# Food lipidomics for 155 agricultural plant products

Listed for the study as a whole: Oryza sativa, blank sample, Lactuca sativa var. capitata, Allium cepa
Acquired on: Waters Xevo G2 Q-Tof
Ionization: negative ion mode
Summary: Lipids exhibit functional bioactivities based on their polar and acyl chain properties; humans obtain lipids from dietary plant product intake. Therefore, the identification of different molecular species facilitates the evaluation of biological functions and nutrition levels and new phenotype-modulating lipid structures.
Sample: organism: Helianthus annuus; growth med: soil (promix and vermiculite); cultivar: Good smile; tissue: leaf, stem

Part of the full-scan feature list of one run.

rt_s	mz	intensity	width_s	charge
560	136.051	2.2e2	2	-
560	870.625	1.5e2	2	-
560	322.722	3.6e2	2	-
560	699.496	2.5e2	2	-
560	732.441	1.4e2	3	-
560	939.524	1.6e2	1	-
561	231.930	2.0e2	3	-
561	127.053	1.8e2	5	-
561	734.466	2.6e2	2	-
561	139.053	1.9e2	3	-
562	107.023	3.0e2	2	-
562	951.533	2.6e2	2	-
562	758.467	1.5e2	3	-
562	1430.056	2.3e2	2	-
562	195.815	3.2e2	1	-
562	756.448	1.9e2	2	-
562	937.526	3.3e2	2	-
563	101.932	3.0e2	1	-
564	545.501	3.1e2	2	-
564	197.813	2.0e2	2	-
564	734.454	1.7e2	2	-
564	951.516	1.6e2	3	-
564	697.476	5.0e2	3	-
564	187.943	2.0e2	1	-
564	973.853	3.3e2	1	-
564	195.811	2.4e2	2	-
564	137.034	1.9e2	2	-
564	219.845	2.0e2	4	-
565	769.437	2.0e2	2	-
565	134.035	2.0e2	1	-
565	106.039	2.9e2	1	-
565	124.052	2.3e2	2	-
565	951.546	4.1e2	2	-
565	190.858	1.6e2	1	-
565	146.965	2.9e2	2	-
566	144.883	4.2e2	7	-
566	756.444	2.8e2	5	-
566	142.883	2.4e2	7	-
566	937.530	5.1e2	1	-
566	974.868	3.1e2	3	-
566	699.494	2.9e2	3	-
567	136.051	2.1e2	2	-
567	182.836	1.4e2	2	-
567	696.476	7.4e2	3	-
567	939.522	1.8e2	2	-
568	197.809	2.6e2	4	-
568	698.489	2.3e2	3	-
568	109.043	7.3e2	3	-
568	673.490	3.0e2	2	-
568	123.057	2.7e2	7	-
568	195.812	2.0e2	1	-
568	134.037	1.6e2	3	-
568	110.044	1.5e2	2	-
568	937.528	3.8e2	1	-
569	219.845	1.6e2	3	-
569	159.980	2.2e2	4	-
569	112.999	1.7e2	3	-
569	673.473	1.6e2	1	-
570	219.840	2.7e2	2	-
570	793.436	1.6e2	3	-
570	696.467	4.7e2	3	-
570	127.049	2.8e2	2	-
570	974.843	2.3e2	2	-
570	197.805	1.9e2	3	-
571	937.546	4.9e2	3	-
572	939.534	2.4e2	2	-
572	101.933	1.7e2	3	-
572	159.974	1.6e2	2	-
572	324.711	1.5e2	2	-
572	322.720	1.9e2	2	-
572	669.454	6.5e2	1	-
572	694.468	3.3e2	2	-
572	734.470	2.0e2	2	-
573	876.408	2.0e2	2	-
573	793.426	3.4e2	1	-
573	123.054	3.0e2	1	-
573	148.051	1.9e2	3	-
573	130.041	1.5e2	1	-
573	870.617	2.9e2	1	-
573	106.041	2.2e2	2	-
574	146.877	1.9e2	1	-
574	138.019	1.4e2	2	-
574	759.483	1.9e2	2	-
574	692.432	1.8e2	2	-
575	121.041	2.2e2	2	-
575	698.482	1.9e2	3	-
575	195.812	1.5e2	1	-
576	142.881	4.4e2	2	-
576	670.457	3.5e2	3	-
576	123.057	1.8e2	3	-
576	753.420	1.5e2	2	-
576	694.457	5.7e2	6	-
576	938.536	3.0e2	2	-
576	698.495	2.1e2	1	-
577	136.048	2.6e2	2	-
577	699.511	1.7e2	2	-
577	144.880	3.8e2	1	-
577	101.936	2.8e2	1	-
577	197.807	2.2e2	1	-
577	485.296	1.9e2	2	-
577	757.450	1.7e2	3	-
577	669.454	5.8e2	3	-
577	697.488	4.5e2	3	-
578	937.531	3.3e2	1	-
578	106.043	2.7e2	1	-
578	951.514	3.0e2	2	-
579	219.841	2.0e2	2	-
579	697.472	3.5e2	2	1
579	144.884	3.1e2	4	-
579	116.927	1.5e2	2	-
579	142.883	4.1e2	2	-
580	691.442	7.4e2	3	1
580	696.472	4.5e2	2	-
580	120.057	1.5e2	2	-
580	756.450	2.6e2	1	-
580	938.548	2.5e2	1	-
581	106.037	1.9e2	2	-
581	1002.831	3.1e2	2	-
581	842.605	2.2e2	1	-
581	124.050	1.5e2	1	-
581	199.807	2.5e2	2	-
581	123.056	2.1e2	4	-
582	696.469	6.2e2	1	-
582	697.485	3.5e2	2	-
582	124.054	1.8e2	1	-
582	144.881	5.0e2	2	-
583	758.473	3.0e2	1	-
583	157.931	2.8e2	1	-
583	756.451	3.4e2	2	-
583	322.716	2.6e2	4	-
583	137.032	2.4e2	2	-
583	219.846	2.2e2	3	-
583	123.055	1.9e2	2	-
583	734.457	1.5e2	2	-
584	485.294	2.0e2	2	-
584	952.508	1.9e2	3	-
584	792.425	1.5e2	4	-
584	124.051	1.5e2	1	-
584	697.475	6.7e2	2	-
584	691.435	5.5e2	3	-
585	197.807	3.3e2	3	-
585	670.449	1.7e2	1	-
585	1003.842	5.2e2	3	-
585	937.539	3.2e2	3	-
586	226.898	3.0e2	2	-
586	182.836	1.5e2	2	-
586	938.528	3.9e2	2	-
586	159.977	2.1e2	3	-
586	144.879	2.8e2	2	-
586	187.945	2.6e2	2	-
586	322.722	2.4e2	1	-
586	106.040	2.2e2	3	-
586	951.514	2.0e2	3	-
586	739.456	1.6e2	2	-
587	142.880	3.5e2	2	-
587	157.928	2.6e2	4	-
587	673.689	2.0e2	2	-
588	1002.842	4.8e2	3	-
588	219.846	2.7e2	1	-
588	197.804	2.5e2	2	-
588	322.711	1.5e2	2	-
588	109.041	6.3e2	1	-
588	134.037	2.4e2	2	-
588	146.967	1.6e2	2	-
589	137.009	2.5e2	4	-
589	144.878	4.4e2	3	-
589	699.492	3.0e2	2	-
589	870.617	2.6e2	3	-
589	692.441	2.4e2	2	-
589	791.419	1.9e2	3	-
589	182.837	1.6e2	2	-
590	698.485	3.3e2	3	-
590	792.423	1.6e2	1	-
590	939.540	3.9e2	2	-
590	1002.855	3.0e2	2	-
590	938.545	2.5e2	7	-
590	197.811	2.4e2	2	-
590	159.980	1.8e2	2	-
590	870.639	1.5e2	3	-
590	672.472	6.7e2	8	-
590	669.455	6.7e2	3	-
590	109.040	6.3e2	5	-
590	144.882	3.6e2	3	-
590	322.713	2.4e2	3	-
591	697.483	6.0e2	2	-
591	756.444	2.4e2	4	-
591	939.528	1.6e2	2	-
591	1051.904	1.5e2	4	-
592	137.011	2.2e2	2	-
593	159.976	2.0e2	1	-
593	121.039	1.7e2	2	-
593	142.883	3.1e2	1	-
593	324.713	2.2e2	2	-
593	123.056	2.0e2	3	-
593	322.720	3.4e2	2	-
593	870.629	1.9e2	3	-
593	134.037	1.5e2	4	-
594	699.504	1.8e2	3	-
594	691.425	3.2e2	1	-
594	1052.900	1.7e2	4	-
594	320.720	2.8e2	1	-
594	159.974	1.9e2	2	-
595	110.036	2.0e2	1	-
595	124.049	1.8e2	1	-
595	669.451	6.6e2	11	-
595	691.447	3.6e2	2	1
595	430.634	2.0e2	1	-
595	159.979	2.9e2	1	-
595	127.052	2.6e2	1	-
595	759.477	2.2e2	1	-
596	138.017	1.6e2	2	-
596	691.434	3.6e2	2	-
596	197.809	2.3e2	3	-
596	187.944	2.1e2	1	-
596	322.716	3.1e2	1	-
597	144.882	5.0e2	1	-
597	195.809	2.3e2	2	-
597	937.546	2.1e2	3	-
597	699.488	1.7e2	3	-
597	696.464	7.2e2	2	-
597	148.053	2.0e2	3	-
597	136.052	1.8e2	3	-
597	187.938	1.6e2	2	-
598	106.042	2.8e2	3	-
598	951.512	2.6e2	1	-
598	158.978	6.5e2	3	-
598	729.419	3.8e2	1	-
598	938.539	2.1e2	4	-
598	672.462	3.8e2	3	-
598	101.934	1.8e2	1	-
599	201.959	2.2e2	1	-
599	219.850	1.8e2	2	-
599	756.447	4.8e2	1	-
599	1051.896	1.9e2	2	-
599	699.497	1.6e2	2	-
599	182.841	1.5e2	2	-
599	694.454	3.3e2	3	-
599	791.417	2.2e2	2	-
599	756.438	3.0e2	3	-
599	734.464	2.1e2	3	-
600	144.885	2.3e2	5	-
600	937.571	1.8e2	2	-
600	123.055	1.6e2	2	-
600	1445.942	1.6e2	2	-
600	485.279	3.7e2	2	-
600	124.048	1.5e2	1	-
601	123.057	2.3e2	2	-
601	187.939	2.1e2	2	-
601	197.807	2.6e2	2	-
601	159.976	2.0e2	2	-
601	694.472	4.0e2	1	-
601	322.723	2.0e2	1	-
601	142.882	3.0e2	3	-
602	951.519	2.4e2	2	-
602	793.442	1.5e2	2	-
602	127.048	3.1e2	2	-
602	219.844	1.9e2	2	-
603	109.042	6.8e2	11	-
603	691.445	3.0e2	4	-
603	734.449	1.5e2	2	-
603	758.464	1.9e2	1	-
603	187.944	3.2e2	3	-
603	125.034	2.0e2	2	-
603	729.408	1.9e2	3	-
604	101.935	1.9e2	4	-
604	670.464	2.9e2	3	-
604	123.058	2.0e2	4	-
604	137.026	1.8e2	3	-
604	182.841	1.8e2	1	-
604	673.478	2.8e2	5	-
605	148.050	1.6e2	2	-
605	101.931	2.5e2	2	-
605	107.025	2.3e2	2	-
605	106.041	2.2e2	2	-
606	793.426	1.5e2	3	-
606	137.031	3.9e2	1	-
606	320.717	3.3e2	1	-
606	756.447	2.1e2	3	-
606	763.462	2.1e2	2	-
606	870.626	1.6e2	2	-
606	938.557	2.2e2	4	-
606	696.463	4.4e2	3	-
607	672.468	7.1e2	4	-
607	195.811	2.4e2	3	-
607	758.448	4.1e2	1	-
607	144.882	3.0e2	4	-
607	937.535	3.4e2	1	-
607	734.453	3.0e2	2	-
607	952.525	1.5e2	1	-
608	696.471	4.6e2	5	-
608	197.808	3.9e2	2	-
608	699.491	3.4e2	1	-
608	670.451	2.7e2	3	-
608	180.841	6.7e2	4	-
608	120.058	1.5e2	4	-
608	322.720	2.3e2	2	-
609	952.511	2.0e2	2	-
609	256.877	1.6e2	2	-
609	673.487	2.3e2	2	-
609	148.051	3.2e2	2	-
609	729.429	2.1e2	4	-
609	951.506	1.5e2	3	-
610	123.055	1.7e2	2	-
610	137.003	1.5e2	2	-
610	672.472	6.7e2	1	-
610	491.358	2.1e2	1	-
610	698.483	1.5e2	2	-
611	197.808	1.7e2	4	-
611	136.052	1.6e2	4	-
611	938.534	2.5e2	3	-
611	734.451	3.4e2	3	-
611	123.060	2.2e2	1	-
611	1030.864	2.0e2	4	-
612	102.933	4.1e2	2	-
612	120.059	2.2e2	2	-
612	952.514	1.8e2	1	-
612	142.883	2.8e2	3	-
612	691.441	2.0e2	3	-
612	758.456	1.5e2	2	-
612	144.885	4.7e2	2	-
612	739.448	2.0e2	3	-
612	134.033	1.6e2	2	-
613	697.478	6.0e2	3	-
613	673.482	4.0e2	2	-
614	694.452	4.5e2	4	-
614	197.813	4.4e2	4	-
614	199.805	2.4e2	2	-
614	1031.881	1.8e2	3	-
614	938.545	2.4e2	3	-
614	121.038	1.6e2	3	-
614	791.413	2.4e2	1	-
615	694.442	4.7e2	2	-
615	124.051	1.7e2	3	-
615	101.937	2.3e2	2	-
615	952.521	2.1e2	3	-
615	130.042	1.8e2	2	-
615	696.485	4.0e2	5	-
615	320.717	2.8e2	3	-
615	698.485	2.6e2	1	-
615	123.057	2.2e2	2	-
616	106.044	3.4e2	2	-
616	142.882	3.2e2	1	-
616	107.023	3.9e2	2	-
617	187.943	2.9e2	3	-
617	138.021	2.0e2	2	-
617	870.633	1.9e2	1	-
617	134.034	1.8e2	2	-
617	1079.909	1.7e2	2	-
617	692.443	7.0e2	2	-
617	322.718	3.0e2	1	-
617	144.879	2.9e2	3	-
617	673.483	2.8e2	3	-
617	939.564	1.6e2	2	-
618	1080.918	3.8e2	1	-
618	756.447	1.8e2	8	-
618	123.060	1.7e2	1	-
618	691.434	4.7e2	3	-
618	670.451	3.0e2	1	-
618	322.723	2.4e2	2	-
618	672.479	5.9e2	4	-
618	106.039	2.7e2	2	-
619	669.460	5.2e2	4	-
619	696.470	3.4e2	3	-
619	201.960	1.8e2	2	-
619	793.437	1.7e2	1	-
619	697.488	4.0e2	2	-
619	150.063	1.9e2	3	-
619	197.809	1.5e2	3	-
619	1079.914	1.5e2	2	-
619	219.845	2.4e2	3	-
619	939.540	1.5e2	2	-
620	938.549	2.4e2	2	-
620	195.810	1.7e2	2	-
620	694.455	4.4e2	5	-
620	137.031	1.7e2	2	-
620	699.505	1.6e2	2	-
620	158.977	6.1e2	3	-
620	134.037	2.3e2	1	-
621	136.052	2.2e2	2	-
621	101.936	1.7e2	1	-
621	697.479	4.4e2	7	-
621	951.510	2.0e2	3	-
622	669.455	5.9e2	5	1
622	1079.907	3.4e2	3	-
622	739.446	1.5e2	1	-
622	938.538	3.0e2	3	-
622	124.054	2.1e2	3	-
622	130.041	1.6e2	1	-
622	324.715	1.4e2	4	-
623	1080.915	3.5e2	3	-
623	142.881	2.4e2	2	-
623	137.037	2.0e2	2	-
623	320.714	2.8e2	2	-
624	670.458	3.4e2	3	-
624	144.884	3.2e2	3	-
624	146.968	2.0e2	1	-
624	139.005	1.6e2	2	-
624	219.849	1.6e2	2	-
624	672.470	4.8e2	2	-
624	157.934	2.5e2	1	-
